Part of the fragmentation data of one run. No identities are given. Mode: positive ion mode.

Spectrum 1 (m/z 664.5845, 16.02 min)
Major (over 33%): 381.297. Moderate (8 to 33%): 382.301; 306.276. Minor (up to 8%): 383.303; 307.280; 304.259.

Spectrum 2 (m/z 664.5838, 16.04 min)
Major (over 33%): 381.297. Moderate (8 to 33%): 382.301; 306.277. Minor (up to 8%): 383.305; 307.279.

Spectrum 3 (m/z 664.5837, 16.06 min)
Major (over 33%): 381.297. Moderate (8 to 33%): 382.301; 306.276. Minor (up to 8%): 307.281.

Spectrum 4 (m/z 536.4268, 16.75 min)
Major (over 33%): 536.427. Moderate (8 to 33%): 495.262; 490.429; 489.427; 419.348; 415.355; 347.291; 324.228; 277.215. Minor (up to 8%): 416.359; 376.331; 367.317; 319.260; 292.234; 291.229.

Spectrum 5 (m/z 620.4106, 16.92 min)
Major (over 33%): 620.409. Moderate (8 to 33%): 312.328.

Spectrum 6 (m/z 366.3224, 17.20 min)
Major (over 33%): 366.322; 310.260. Moderate (8 to 33%): 254.198. Minor (up to 8%): 311.262; 198.134.

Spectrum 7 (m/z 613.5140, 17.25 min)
Major (over 33%): 329.242. Moderate (8 to 33%): 330.246.

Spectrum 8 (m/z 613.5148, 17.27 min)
Major (over 33%): 329.242. Moderate (8 to 33%): 330.246.

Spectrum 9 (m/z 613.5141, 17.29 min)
Major (over 33%): 329.243. Moderate (8 to 33%): 330.246.

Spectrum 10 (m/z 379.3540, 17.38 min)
Major (over 33%): 379.354; 323.292. Moderate (8 to 33%): 267.229. Minor (up to 8%): 324.293; 211.167.

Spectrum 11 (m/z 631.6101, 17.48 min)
Major (over 33%): 334.307. Moderate (8 to 33%): 335.310; 320.291. Minor (up to 8%): 321.294.

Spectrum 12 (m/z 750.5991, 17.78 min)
Major (over 33%): 413.266. Moderate (8 to 33%): 414.270; 301.140. Minor (up to 8%): 415.274; 302.144; 189.016.

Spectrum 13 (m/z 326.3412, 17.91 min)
Major (over 33%): 326.341. Moderate (8 to 33%): 74.059. Minor (up to 8%): 85.101.

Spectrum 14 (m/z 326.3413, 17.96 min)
Major (over 33%): 326.342. Moderate (8 to 33%): 74.059. Minor (up to 8%): 71.085.

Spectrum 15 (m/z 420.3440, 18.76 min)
Major (over 33%): 420.344. Moderate (8 to 33%): 149.023; 122.057. Minor (up to 8%): 114.090; 85.101.

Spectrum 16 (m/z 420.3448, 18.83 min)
Major (over 33%): 420.344. Moderate (8 to 33%): 149.023; 122.057. Minor (up to 8%): 127.147; 85.100.

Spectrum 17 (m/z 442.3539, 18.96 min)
Major (over 33%): 442.353; 91.054. Moderate (8 to 33%): 350.292. Minor (up to 8%): 198.161; 196.144; 92.057.

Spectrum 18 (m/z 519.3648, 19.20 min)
Major (over 33%): 519.364. Minor (up to 8%): 237.111.

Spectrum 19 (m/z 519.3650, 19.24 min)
Major (over 33%): 519.364. Moderate (8 to 33%): 237.110.

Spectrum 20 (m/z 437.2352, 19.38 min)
Major (over 33%): 437.235. Minor (up to 8%): 139.086.

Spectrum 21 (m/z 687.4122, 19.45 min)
Major (over 33%): 687.414. Minor (up to 8%): 687.796.

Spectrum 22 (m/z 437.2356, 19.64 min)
Major (over 33%): 437.235. Minor (up to 8%): 139.088.

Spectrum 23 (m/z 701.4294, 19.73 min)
Major (over 33%): 701.429. Minor (up to 8%): 226.951.

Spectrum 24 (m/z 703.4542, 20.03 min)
Major (over 33%): 703.454. Minor (up to 8%): 226.951.

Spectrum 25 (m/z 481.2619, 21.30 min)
Major (over 33%): 481.262. Minor (up to 8%): 228.232.

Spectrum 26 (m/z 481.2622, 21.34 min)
Major (over 33%): 481.263. Moderate (8 to 33%): 228.231. Minor (up to 8%): 256.263.

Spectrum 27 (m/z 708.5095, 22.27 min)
Major (over 33%): 708.510; 663.452; 551.329; 495.267. Moderate (8 to 33%): 706.480; 664.456; 607.392; 552.333; 496.270; 439.204. Minor (up to 8%): 706.816; 706.145; 665.460; 608.396; 553.333; 497.273; 440.206; 383.140.

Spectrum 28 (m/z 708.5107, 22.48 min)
Major (over 33%): 708.512; 663.454; 551.329; 495.266. Moderate (8 to 33%): 664.457; 607.393; 552.333; 496.270; 439.204. Minor (up to 8%): 706.481; 665.460; 608.395; 553.334; 497.272; 440.207; 383.141.

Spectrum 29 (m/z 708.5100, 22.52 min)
Major (over 33%): 708.510; 663.451; 551.328; 496.269; 495.266. Moderate (8 to 33%): 664.454; 607.388; 552.332; 439.203. Minor (up to 8%): 665.461; 608.396; 497.273; 440.207; 383.140.

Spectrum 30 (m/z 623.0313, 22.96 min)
Major (over 33%): 623.032; 558.013; 540.005; 477.988; 475.992; 393.970.

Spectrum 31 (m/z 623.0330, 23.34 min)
Major (over 33%): 623.032; 540.006; 477.990; 475.995; 393.972. Moderate (8 to 33%): 558.016; 455.988; 415.973; 413.977; 391.973; 353.955; 351.960; 331.954; 311.947; 290.928; 289.942; 269.935; 125.991.

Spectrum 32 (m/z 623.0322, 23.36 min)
Major (over 33%): 623.031; 540.007; 477.988; 475.993; 455.986; 413.978; 393.972; 331.955. Moderate (8 to 33%): 558.018; 415.973; 373.965; 353.957; 351.961; 333.948; 291.941; 290.926; 289.943; 269.938.

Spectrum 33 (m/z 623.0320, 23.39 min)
Major (over 33%): 623.032; 558.017; 540.005; 477.990; 475.993; 393.969. Moderate (8 to 33%): 455.988; 415.975; 413.978; 395.967; 351.961; 333.949; 331.954; 291.940; 290.928; 289.944; 269.939; 125.991.

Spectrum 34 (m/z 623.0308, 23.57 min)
Major (over 33%): 623.032; 540.008; 477.990. Moderate (8 to 33%): 558.017; 541.011; 475.996; 457.983; 455.990; 415.973; 413.976; 393.970; 351.960; 333.950; 331.954; 289.943; 287.949; 269.936. Minor (up to 8%): 125.991.

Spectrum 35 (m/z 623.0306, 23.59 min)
Major (over 33%): 623.031; 540.006; 477.990; 475.993; 393.970. Moderate (8 to 33%): 558.016; 541.006; 455.988; 415.974; 413.977; 353.955; 351.961; 331.954; 291.938; 290.927; 289.943; 269.936; 125.991.

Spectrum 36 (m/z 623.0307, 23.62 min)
Major (over 33%): 623.031; 558.016; 540.006; 477.990; 475.993; 393.971. Moderate (8 to 33%): 541.013; 455.987; 415.972; 413.977; 353.958; 351.959; 331.954; 290.926; 289.944; 287.948; 269.938; 125.991.

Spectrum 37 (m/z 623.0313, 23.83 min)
Major (over 33%): 623.031; 540.006; 477.990; 393.971. Moderate (8 to 33%): 558.016; 541.010; 475.993; 455.990; 415.971; 413.977; 395.969; 353.955; 351.960; 331.955; 291.939; 289.943; 269.938; 125.991.

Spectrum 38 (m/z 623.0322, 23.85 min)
Major (over 33%): 623.031; 540.006; 477.989; 475.993; 393.971. Moderate (8 to 33%): 558.017; 457.983; 455.987; 415.973; 413.978; 351.961; 333.950; 331.952; 291.939; 290.928; 289.945; 269.939; 125.990.

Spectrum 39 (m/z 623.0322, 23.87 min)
Major (over 33%): 623.032; 540.007; 477.991; 393.971; 331.954. Moderate (8 to 33%): 558.017; 475.994; 455.987; 415.970; 413.978; 373.965; 351.961; 329.956; 311.948; 290.927; 289.944; 269.937; 125.992.

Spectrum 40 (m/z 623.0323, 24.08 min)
Major (over 33%): 623.032; 558.018; 540.006; 477.988; 475.994; 455.989; 393.970. Moderate (8 to 33%): 413.979; 351.959; 331.956; 269.938.

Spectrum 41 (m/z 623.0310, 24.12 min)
Major (over 33%): 623.029; 540.007; 477.988; 393.970. Moderate (8 to 33%): 558.021; 415.971; 413.976; 289.941.

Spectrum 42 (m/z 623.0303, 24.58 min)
Major (over 33%): 623.030; 540.008; 477.993; 475.995. Moderate (8 to 33%): 393.971.

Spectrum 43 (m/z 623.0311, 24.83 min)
Major (over 33%): 623.031; 540.008; 477.993; 393.970. Moderate (8 to 33%): 558.015; 475.993; 415.973; 351.959; 331.954.

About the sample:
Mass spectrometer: impact II
Method: positive mode, impact II
Run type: blank
Title: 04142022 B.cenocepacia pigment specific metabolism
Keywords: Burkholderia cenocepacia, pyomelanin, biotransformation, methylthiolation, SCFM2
